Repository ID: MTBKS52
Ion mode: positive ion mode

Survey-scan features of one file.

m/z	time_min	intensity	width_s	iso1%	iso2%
158.004	5.78	3.0e1	10	-	-
635.264	5.78	6.1e0	4	-	-
112.516	5.79	1.0e1	6	-	-
171.996	5.84	2.1e1	5	-	-
111.514	5.86	7.4e0	4	-	-
141.964	5.87	5.5e1	4	-	-
110.021	5.87	3.5e1	13	-	-
139.023	5.87	1.4e1	4	-	-
143.957	5.87	1.3e1	5	-	-
797.198	5.89	5.1e1	3	-	-
112.017	5.89	4.5e1	21	-	-
579.142	5.89	5.9e1	4	-	-
727.177	5.90	5.4e1	5	-	-
139.037	5.90	1.7e1	2	-	-
807.247	5.91	8.1e0	4	-	-
186.961	5.92	7.7e1	4	-	-
145.951	5.93	1.1e1	4	-	-
110.018	5.94	3.6e1	5	-	-
113.967	5.96	4.4e1	12	-	-
258.886	5.96	1.3e1	9	-	-
112.019	5.97	5.4e1	5	-	-
139.025	5.98	1.2e1	5	-	-
697.151	5.99	1.3e1	4	-	-
165.981	5.99	5.1e0	3	-	-
176.986	6.00	5.1e0	4	-	-
158.008	6.01	2.9e1	5	-	-
130.020	6.04	1.0e1	5	-	-
271.193	6.05	5.7e1	3	-	-
111.517	6.05	1.0e1	4	-	-
159.967	6.06	3.0e1	5	-	-
778.343	6.06	1.0e1	5	-	-
156.969	6.09	2.0e1	7	-	-
114.969	6.10	1.1e1	4	-	-
102.036	6.12	9.1e0	4	-	-
110.017	6.14	3.0e1	8	-	-
629.097	6.14	2.0e1	4	-	-
115.965	6.14	1.1e1	4	-	-
631.116	6.14	7.1e0	3	-	-
110.022	6.15	3.7e1	4	-	-
158.005	6.15	2.5e1	2	-	-
182.978	6.16	2.9e1	7	-	-
241.881	6.16	1.2e1	4	-	-
258.889	6.16	1.2e1	6	-	-
157.022	6.18	1.3e1	5	-	-
186.964	6.22	8.3e1	5	-	-
112.019	6.22	5.2e1	7	-	-
129.056	6.22	5.1e0	4	-	-
169.974	6.23	1.5e1	4	-	-
143.038	6.23	7.1e0	5	-	-
102.098	6.23	6.1e0	5	-	-
156.962	6.24	2.1e1	5	-	-
100.507	6.24	1.8e1	5	-	-
151.959	6.25	1.1e1	5	-	-
130.014	6.26	1.4e1	5	-	-
165.979	6.26	7.1e0	5	-	-
504.167	6.27	4.7e1	5	-	-
149.950	6.33	2.0e1	4	-	-
154.994	6.33	2.2e1	5	-	-
100.512	6.33	1.8e1	4	-	-
102.089	6.34	7.1e0	6	-	-
145.952	6.35	1.3e1	7	-	-
141.965	6.36	5.7e1	5	12	-
110.021	6.36	4.6e1	16	-	-
102.031	6.38	1.8e1	5	-	-
128.956	6.41	4.4e1	4	-	-
199.986	6.42	1.4e1	3	-	-
115.962	6.42	1.0e1	9	-	-
149.951	6.49	2.0e1	6	-	-
111.521	6.50	1.8e1	5	-	-
159.971	6.52	2.8e1	7	-	-
139.024	6.52	1.5e1	4	-	-
119.049	6.52	8.7e0	4	-	-
112.018	6.53	6.1e1	18	-	-
114.976	6.53	1.7e1	8	-	-
140.992	6.55	1.4e1	7	-	-
100.510	6.55	2.5e1	16	-	-
100.010	6.55	7.1e0	3	-	-
141.961	6.56	5.3e1	3	-	-
145.942	6.57	2.0e1	4	-	-
171.998	6.59	3.1e1	6	-	-
111.519	6.60	1.4e1	3	-	-
115.966	6.60	8.1e0	5	-	-
130.014	6.64	1.3e1	7	-	-
125.963	6.67	8.1e0	7	-	-
139.994	6.68	7.1e0	7	-	-
112.019	6.69	6.3e1	5	-	-
110.022	6.70	4.1e1	9	-	-
141.965	6.71	6.1e1	6	-	-
143.968	6.71	1.4e1	4	-	-
102.091	6.73	9.8e0	4	-	-
111.522	6.76	2.3e1	3	-	-
126.973	6.76	7.4e0	8	-	-
110.517	6.77	7.1e0	4	-	-
112.019	6.78	7.0e1	7	-	-
102.035	6.79	1.1e1	4	-	-
114.967	6.81	7.1e0	4	-	-
157.042	6.85	5.1e0	4	-	-
156.969	6.86	2.1e1	5	-	-
172.979	6.86	1.1e1	4	-	-
154.988	6.87	2.2e1	5	-	-
275.873	6.87	9.1e0	3	-	-
101.048	6.89	1.1e1	3	-	-
140.954	6.89	5.1e0	6	-	-
149.947	6.90	2.1e1	5	-	-
141.016	6.90	6.1e0	3	-	-
172.001	6.91	3.5e1	6	-	-
147.967	6.91	7.1e0	4	-	-
201.004	6.92	1.2e1	5	-	-
113.966	6.93	3.8e1	7	-	-
143.964	6.93	2.4e1	4	-	-
113.021	6.93	1.1e1	3	-	-
143.042	6.93	9.1e0	6	-	-
130.009	6.95	1.6e1	4	-	-
102.093	6.95	8.1e0	8	-	-
101.035	6.97	5.1e0	4	-	-
100.505	6.98	2.5e1	8	-	-
187.956	6.98	1.2e1	4	-	-
282.915	6.98	1.1e1	4	-	-
142.990	6.98	6.1e0	5	-	-
158.890	6.98	5.1e0	3	-	-
111.536	6.99	1.4e1	5	-	-
129.048	6.99	1.0e1	5	-	-
141.963	7.01	7.6e1	15	-	-
172.981	7.01	2.3e1	6	-	-
102.034	7.01	9.4e0	4	-	-
117.958	7.01	8.1e0	4	-	-
112.019	7.02	6.1e1	12	-	-
149.952	7.04	2.5e1	8	-	-
187.948	7.05	1.0e1	6	-	-
112.534	7.06	1.0e1	4	-	-
143.961	7.09	1.2e1	4	-	-
100.515	7.12	2.0e1	3	-	-
185.982	7.12	7.0e0	5	-	-
165.976	7.12	6.1e0	4	-	-
159.965	7.13	2.5e1	4	-	-
110.020	7.15	5.0e1	31	-	-
156.984	7.15	1.9e1	5	-	-
111.531	7.15	1.4e1	4	-	-
112.515	7.16	1.2e1	5	-	-
160.971	7.16	7.1e0	5	-	-
267.055	7.17	4.1e0	6	-	-
200.000	7.18	1.8e1	4	-	-
142.987	7.18	9.6e0	5	-	-
147.044	7.18	4.1e0	4	-	-
130.014	7.19	1.3e1	4	-	-
140.969	7.20	7.9e0	3	-	-
112.020	7.22	8.3e1	6	-	-
128.954	7.22	5.2e1	17	-	-
185.993	7.22	6.1e0	4	-	-
169.977	7.23	2.0e1	4	-	-
143.965	7.24	1.8e1	5	-	-
147.977	7.24	1.0e1	3	-	-
112.016	7.25	6.4e1	12	-	-
171.989	7.25	3.2e1	3	-	-
145.948	7.25	8.9e0	4	-	-
102.022	7.26	1.3e1	6	-	-
110.018	7.26	5.1e1	8	-	-
184.988	7.27	3.6e1	6	-	-
210.929	7.27	1.1e1	6	-	-
117.939	7.27	6.6e0	5	-	-
139.025	7.28	1.8e1	5	-	-
170.966	7.28	4.1e0	2	-	-
100.505	7.31	2.0e1	6	-	-
236.943	7.31	1.5e1	6	-	-
139.020	7.32	1.5e1	6	-	-
140.998	7.32	1.0e1	4	-	-
110.524	7.32	5.1e0	7	-	-
111.986	7.33	2.1e1	4	-	-
112.516	7.33	1.3e1	6	-	-
145.939	7.33	1.3e1	5	-	-
113.966	7.34	4.7e1	11	-	-
158.008	7.36	3.3e1	4	-	-
130.004	7.36	1.3e1	10	-	-
130.009	7.37	1.7e1	7	-	-
303.872	7.37	1.8e1	3	-	-
111.523	7.38	1.8e1	6	-	-
113.020	7.40	1.4e1	6	-	-
147.968	7.40	1.3e1	3	-	-
140.993	7.40	9.1e0	3	-	-
148.972	7.40	7.4e0	8	-	-
154.990	7.41	3.0e1	6	-	-
127.968	7.42	6.1e0	8	-	-
110.019	7.42	4.7e1	6	-	-
159.968	7.43	3.3e1	11	-	-
155.971	7.43	3.0e0	4	-	-
110.023	7.45	5.0e1	6	-	-
113.016	7.45	1.5e1	5	-	-
128.952	7.47	5.2e1	5	-	-
159.971	7.48	2.8e1	5	-	-
102.033	7.49	1.4e1	5	-	-
156.974	7.51	2.4e1	6	-	-
102.092	7.51	6.9e0	7	-	-
182.984	7.53	4.2e1	7	-	-
100.010	7.53	8.9e0	4	-	-
100.510	7.54	2.3e1	7	-	-
254.908	7.54	7.1e0	3	-	-
102.023	7.55	1.6e1	4	-	-
154.995	7.59	2.9e1	3	-	-
176.977	7.59	1.0e1	7	-	-
129.045	7.59	7.1e0	4	-	-
171.998	7.59	3.6e1	4	-	-
169.967	7.59	9.1e0	5	-	-
158.005	7.61	3.9e1	5	-	-
102.512	7.61	4.1e0	5	-	-
113.968	7.62	5.0e1	12	-	-
184.988	7.62	4.6e1	3	-	-
143.969	7.65	1.9e1	6	-	-
156.965	7.66	2.2e1	4	-	-
199.982	7.66	1.1e1	5	-	-
100.012	7.66	6.1e0	4	-	-
147.050	7.68	5.1e0	10	-	-
139.026	7.69	2.1e1	5	-	-
309.100	7.69	1.2e1	5	-	-
197.159	7.71	3.1e1	3	-	-
179.146	7.72	7.0e1	5	-	-
279.084	7.72	3.5e1	4	-	-
180.160	7.72	1.0e1	4	-	-
112.018	7.73	6.5e1	6	-	-
154.989	7.73	2.6e1	7	-	-
100.508	7.74	2.3e1	12	-	-
102.030	7.74	1.3e1	5	-	-
158.007	7.75	3.5e1	7	-	-
113.019	7.75	1.6e1	8	-	-
169.983	7.76	2.0e1	6	-	-
125.976	7.76	8.1e0	5	-	-
241.881	7.77	2.5e1	5	-	-
182.985	7.79	2.6e1	5	-	-
126.973	7.80	7.1e0	4	-	-
223.976	7.80	7.0e0	8	-	-
128.956	7.80	6.0e1	5	-	-
258.889	7.80	1.8e1	4	-	-
101.067	7.80	8.1e0	5	-	-
109.029	7.80	6.1e0	4	-	-
141.962	7.81	7.4e1	18	-	-
182.981	7.81	4.1e1	5	-	-
139.985	7.82	1.8e1	7	-	-
111.525	7.82	1.8e1	3	-	-
113.967	7.83	4.7e1	8	-	-
143.948	7.83	1.3e1	4	-	-
148.980	7.84	6.1e0	4	-	-
165.064	7.84	5.1e0	5	-	-
171.991	7.85	2.8e1	7	-	-
303.880	7.85	2.2e1	4	-	-
102.012	7.86	9.5e0	3	-	-
100.006	7.86	7.1e0	5	-	-
112.020	7.87	7.0e1	5	-	-
111.521	7.87	2.3e1	4	-	-
125.967	7.87	5.1e0	4	-	-
155.003	7.91	2.5e1	4	-	-
101.064	7.91	1.1e1	5	-	-
413.279	7.91	5.1e0	4	-	-
102.510	7.91	5.1e0	5	-	-
208.944	7.93	8.1e0	4	-	-
100.515	7.94	2.7e1	10	-	-
208.957	7.94	1.0e1	4	-	-
102.023	7.95	1.3e1	7	-	-
119.066	7.95	7.1e0	5	-	-
148.968	7.95	5.1e0	5	-	-
113.970	7.96	3.9e1	4	-	-
111.980	7.96	1.8e1	7	-	-
112.517	7.96	1.5e1	7	-	-
147.963	7.96	1.4e1	5	-	-
274.867	7.97	6.1e0	6	-	-
549.287	7.98	3.9e1	4	-	-
129.039	7.98	9.1e0	4	-	-
100.014	7.98	7.0e0	2	-	-
145.949	8.00	1.3e1	7	-	-
110.516	8.00	9.1e0	2	-	-
608.315	8.00	4.2e0	3	-	-
112.016	8.01	8.0e1	8	-	-
141.967	8.01	6.4e1	4	-	-
100.509	8.01	2.5e1	8	-	-
114.969	8.01	1.0e1	6	-	-
101.507	8.02	5.4e0	5	-	-
113.962	8.03	3.8e1	3	-	-
151.960	8.03	7.1e0	5	-	-
183.958	8.04	3.0e0	4	-	-
111.522	8.05	2.6e1	5	-	-
577.131	8.07	2.1e1	4	-	-
127.968	8.07	4.1e0	4	-	-
393.098	8.08	3.7e1	4	-	-
234.944	8.08	8.5e0	5	-	-
184.982	8.09	4.2e1	3	-	-
204.987	8.09	9.1e0	8	-	-
147.048	8.10	5.1e0	4	-	-
885.234	8.11	1.2e1	3	-	-
126.969	8.12	7.6e0	5	-	-
128.958	8.13	6.2e1	6	-	-
110.018	8.14	5.1e1	6	-	-
182.978	8.14	3.7e1	4	-	-
112.959	8.14	1.2e1	7	-	-
101.039	8.14	7.1e0	4	-	-
139.985	8.15	1.3e1	5	-	-
141.962	8.17	7.0e1	15	-	-
159.962	8.17	2.7e1	4	-	-
119.053	8.17	8.1e0	6	-	-
112.965	8.19	1.1e1	3	-	-
100.010	8.19	6.1e0	7	-	-
110.517	8.19	5.1e0	5	-	-
113.014	8.21	1.6e1	4	-	-
114.971	8.21	1.3e1	4	-	-
101.077	8.21	9.2e0	7	-	-
153.016	8.22	4.8e0	4	-	-
149.948	8.23	1.4e1	4	-	-
186.007	8.23	7.1e0	3	-	-
110.023	8.24	4.7e1	4	-	-
112.519	8.24	2.0e1	12	-	-
286.902	8.24	1.1e1	4	-	-
223.990	8.25	1.1e1	4	-	-
159.968	8.27	3.2e1	5	-	-
113.012	8.28	1.5e1	4	-	-
110.021	8.29	6.0e1	21	-	-
111.520	8.30	2.7e1	7	-	-
282.918	8.30	1.5e1	5	-	-
112.957	8.30	1.2e1	3	-	-
101.085	8.30	5.4e0	4	-	-
119.059	8.30	4.3e0	8	-	-
243.888	8.31	6.1e0	4	-	-
282.924	8.32	1.3e1	5	-	-
187.959	8.33	1.5e1	5	-	-
139.034	8.34	1.5e1	5	-	-
114.967	8.35	8.7e0	7	-	-
101.018	8.35	6.1e0	5	-	-
178.990	8.35	5.1e0	4	-	-
228.197	8.36	3.4e1	6	-	-
130.030	8.36	5.1e0	4	-	-
137.991	8.40	4.1e0	8	-	-
113.967	8.41	5.5e1	23	-	-
156.972	8.41	4.0e1	7	-	-
112.960	8.41	1.2e1	3	-	-
181.116	8.41	6.1e0	4	-	-
100.509	8.41	2.6e1	10	-	-
130.002	8.42	1.4e1	6	-	-
140.003	8.42	9.1e0	4	-	-
119.063	8.42	6.1e0	5	-	-
129.048	8.44	1.1e1	4	-	-
101.077	8.44	8.9e0	7	-	-
158.003	8.45	2.7e1	9	-	-
154.999	8.46	3.6e1	4	-	-
243.887	8.46	8.1e0	3	-	-
102.084	8.47	5.5e0	5	-	-
159.968	8.50	3.2e1	10	-	-
112.519	8.50	1.5e1	5	-	-
112.970	8.50	1.0e1	5	-	-
256.891	8.51	4.1e0	4	-	-
145.918	8.53	6.1e0	4	-	-
171.999	8.54	3.3e1	4	-	-
142.978	8.54	1.6e1	4	-	-
101.043	8.54	7.3e0	5	-	-
144.981	8.54	6.7e0	5	-	-
171.994	8.56	3.7e1	5	-	-
139.033	8.56	1.3e1	3	-	-
155.001	8.57	2.6e1	3	-	-
102.507	8.57	4.1e0	7	-	-
141.962	8.58	6.3e1	8	-	-
128.945	8.60	2.2e1	3	-	-
100.506	8.60	1.5e1	6	-	-
101.050	8.64	1.1e1	4	-	-
100.510	8.66	2.6e1	5	-	-
126.979	8.66	7.9e0	9	-	-
113.968	8.67	4.6e1	7	-	-
159.965	8.68	2.7e1	5	-	-
131.980	8.68	6.1e0	7	-	-
110.021	8.69	6.1e1	5	-	-
276.903	8.69	4.1e0	5	-	-
112.963	8.70	1.2e1	5	-	-
156.967	8.72	2.9e1	5	-	-
102.104	8.73	6.1e0	4	-	-
202.977	8.73	5.1e0	4	-	-
184.989	8.74	5.7e1	6	-	-
145.946	8.74	2.0e1	5	-	-
144.978	8.74	1.1e1	4	-	-
137.981	8.74	7.7e0	3	-	-
139.990	8.74	1.5e1	6	-	-
101.047	8.74	7.4e0	6	-	-
102.033	8.75	1.3e1	7	-	-
114.971	8.75	5.6e0	4	-	-
111.523	8.77	2.7e1	5	-	-
115.966	8.77	1.4e1	4	-	-
148.979	8.77	5.1e0	4	-	-
187.964	8.79	1.0e1	5	-	-
259.880	8.79	7.5e0	4	-	-
199.986	8.79	1.5e1	8	-	-
143.043	8.79	1.3e1	2	-	-
100.010	8.79	1.0e1	3	-	-
141.964	8.80	7.6e1	17	-	-
145.937	8.80	1.7e1	4	-	-
110.517	8.80	8.9e0	5	-	-
142.964	8.81	6.1e0	5	-	-
112.529	8.83	7.1e0	4	-	-
110.523	8.84	7.6e0	4	-	-
165.986	8.85	1.0e1	5	-	-
113.015	8.85	1.8e1	3	-	-
129.070	8.85	3.2e0	4	-	-
150.457	8.86	3.0e0	5	-	-
100.511	8.87	3.1e1	12	-	-
110.021	8.89	6.3e1	22	-	-
112.518	8.89	1.8e1	10	-	-
128.955	8.90	4.7e1	5	-	-
236.965	8.90	1.8e1	3	-	-
